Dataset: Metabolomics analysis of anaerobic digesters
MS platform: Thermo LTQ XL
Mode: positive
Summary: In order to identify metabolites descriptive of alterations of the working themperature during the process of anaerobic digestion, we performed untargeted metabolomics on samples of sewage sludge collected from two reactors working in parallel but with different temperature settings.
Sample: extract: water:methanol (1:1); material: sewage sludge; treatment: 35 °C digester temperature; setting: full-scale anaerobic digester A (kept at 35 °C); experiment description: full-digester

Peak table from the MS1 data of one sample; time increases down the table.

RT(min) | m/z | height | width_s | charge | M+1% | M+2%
0.64 | 308.279 | 1.3e4 | 6 | - | - | -
0.64 | 502.279 | 8.6e3 | 7 | - | - | -
0.66 | 64.015 | 3.5e5 | 4 | - | - | -
0.66 | 432.237 | 1.6e5 | 5 | 1 | 14 | -
0.66 | 415.211 | 1.4e5 | 5 | 1 | 20 | -
0.66 | 357.311 | 6.7e4 | 5 | - | - | -
0.66 | 235.153 | 1.6e4 | 6 | - | - | -
0.66 | 233.175 | 1.4e4 | 4 | - | - | -
0.66 | 473.264 | 1.4e4 | 6 | - | - | -
0.66 | 293.195 | 1.2e4 | 5 | - | - | -
0.66 | 249.206 | 1.2e4 | 6 | - | - | -
0.66 | 276.180 | 1.1e4 | 4 | - | - | -
0.66 | 209.153 | 1.1e4 | 9 | - | - | -
0.67 | 394.352 | 4.1e4 | 9 | - | - | -
0.67 | 452.394 | 3.6e4 | 10 | 1 | 26 | -
0.67 | 524.450 | 3.2e4 | 6 | 1 | 31 | -
0.67 | 445.232 | 2.6e4 | 6 | 1 | 39 | -
0.67 | 245.988 | 2.4e4 | 13 | - | - | -
0.67 | 596.508 | 1.6e4 | 6 | - | - | -
0.67 | 368.264 | 1.4e4 | 9 | - | - | -
0.67 | 215.083 | 1.3e4 | 4 | - | - | -
0.69 | 380.337 | 4.1e4 | 5 | - | - | -
0.69 | 363.310 | 2.5e4 | 5 | - | - | -
0.69 | 582.492 | 1.9e4 | 7 | 1 | 41 | -
0.69 | 366.284 | 1.6e4 | 5 | - | - | -
0.69 | 570.544 | 1.5e4 | 5 | - | - | -
0.69 | 425.135 | 1.5e4 | 7 | - | - | -
0.69 | 474.247 | 1.4e4 | 5 | - | - | -
0.69 | 408.931 | 1.3e4 | 13 | - | - | -
0.69 | 269.193 | 1.2e4 | 5 | - | - | -
0.69 | 556.528 | 1.0e4 | 5 | - | - | -
0.69 | 654.551 | 8.3e3 | 5 | - | - | -
0.71 | 258.242 | 2.7e5 | 4 | 1 | 10 | -
0.71 | 228.195 | 8.9e4 | 5 | 1 | 12 | -
0.71 | 81.987 | 2.7e4 | 15 | - | - | -
0.71 | 424.326 | 1.5e4 | 5 | - | - | -
0.71 | 278.117 | 1.4e4 | 4 | - | - | -
0.71 | 253.162 | 1.2e4 | 5 | - | - | -
0.71 | 584.559 | 1.1e4 | 6 | - | - | -
0.71 | 235.190 | 9.8e3 | 3 | - | - | -
0.71 | 352.305 | 8.8e3 | 5 | - | - | -
0.72 | 510.435 | 4.1e4 | 6 | 1 | 27 | -
0.72 | 214.180 | 2.7e4 | 5 | - | - | -
0.72 | 221.174 | 2.2e4 | 4 | - | - | -
0.72 | 302.269 | 1.0e4 | 5 | - | - | -
0.74 | 207.159 | 1.7e5 | 5 | 1 | 7 | -
0.74 | 243.170 | 9.7e4 | 4 | - | - | -
0.74 | 244.227 | 4.0e4 | 5 | - | - | -
0.74 | 224.185 | 3.9e4 | 5 | - | - | -
0.74 | 237.102 | 2.3e4 | 4 | - | - | -
0.74 | 266.196 | 1.8e4 | 5 | - | - | -
0.74 | 482.368 | 1.4e4 | 10 | - | - | -
0.74 | 279.216 | 1.1e4 | 5 | - | - | -
0.75 | 64.015 | 3.8e5 | 7 | - | - | -
0.75 | 88.075 | 2.3e5 | 7 | - | - | -
0.75 | 231.159 | 5.8e4 | 6 | 1 | 16 | -
0.75 | 249.169 | 4.7e4 | 5 | - | - | -
0.75 | 438.378 | 4.0e4 | 7 | 1 | 34 | -
0.75 | 568.477 | 2.3e4 | 6 | - | - | -
0.75 | 115.075 | 2.2e4 | 5 | - | - | -
0.75 | 271.151 | 1.6e4 | 4 | - | - | -
0.75 | 227.164 | 1.5e4 | 5 | - | - | -
0.75 | 225.148 | 1.1e4 | 11 | - | - | -
0.77 | 424.363 | 8.6e4 | 4 | 1 | 15 | -
0.77 | 324.238 | 7.4e4 | 6 | 1 | 14 | -
0.77 | 490.352 | 4.3e4 | 5 | - | - | -
0.77 | 159.043 | 3.2e4 | 9 | - | - | -
0.77 | 191.127 | 2.5e4 | 4 | - | - | -
0.77 | 295.120 | 2.4e4 | 4 | - | - | -
0.77 | 208.154 | 2.0e4 | 5 | - | - | -
0.77 | 396.331 | 1.2e4 | 4 | - | - | -
0.77 | 292.905 | 1.0e4 | 18 | - | - | -
0.77 | 298.273 | 8.2e3 | 6 | - | - | -
0.78 | 382.280 | 8.9e4 | 5 | - | - | -
0.78 | 502.372 | 7.3e4 | 4 | 1 | 33 | -
0.78 | 440.321 | 5.8e4 | 5 | - | - | -
0.78 | 286.237 | 5.7e4 | 4 | - | - | -
0.78 | 554.461 | 3.2e4 | 4 | - | - | -
0.78 | 540.409 | 2.6e4 | 7 | - | - | -
0.78 | 142.016 | 2.3e4 | 7 | - | - | -
0.78 | 272.222 | 1.1e4 | 4 | - | - | -
0.80 | 288.253 | 1.3e5 | 3 | - | - | -
0.80 | 273.167 | 7.3e4 | 4 | - | - | -
0.80 | 482.404 | 6.3e4 | 4 | - | - | -
0.80 | 498.363 | 4.8e4 | 9 | - | - | -
0.80 | 496.420 | 4.5e4 | 4 | - | - | -
0.80 | 612.504 | 2.4e4 | 4 | - | - | -
0.80 | 656.494 | 2.3e4 | 5 | - | - | -
0.80 | 598.451 | 1.9e4 | 9 | - | - | -
0.80 | 329.193 | 9.9e3 | 29 | - | - | -
0.81 | 309.227 | 2.5e5 | 3 | - | - | -
0.81 | 193.143 | 2.2e5 | 4 | - | - | -
0.81 | 500.378 | 2.1e5 | 3 | - | - | -
0.81 | 442.337 | 1.8e5 | 3 | 1 | 24 | -
0.81 | 384.295 | 1.3e5 | 3 | - | - | -
0.81 | 558.420 | 1.1e5 | 3 | - | - | -
0.81 | 616.462 | 1.1e5 | 3 | - | - | -
0.81 | 607.457 | 1.0e5 | 3 | - | - | -
0.81 | 367.269 | 9.1e4 | 4 | - | - | -
0.81 | 578.436 | 9.0e4 | 4 | - | - | -
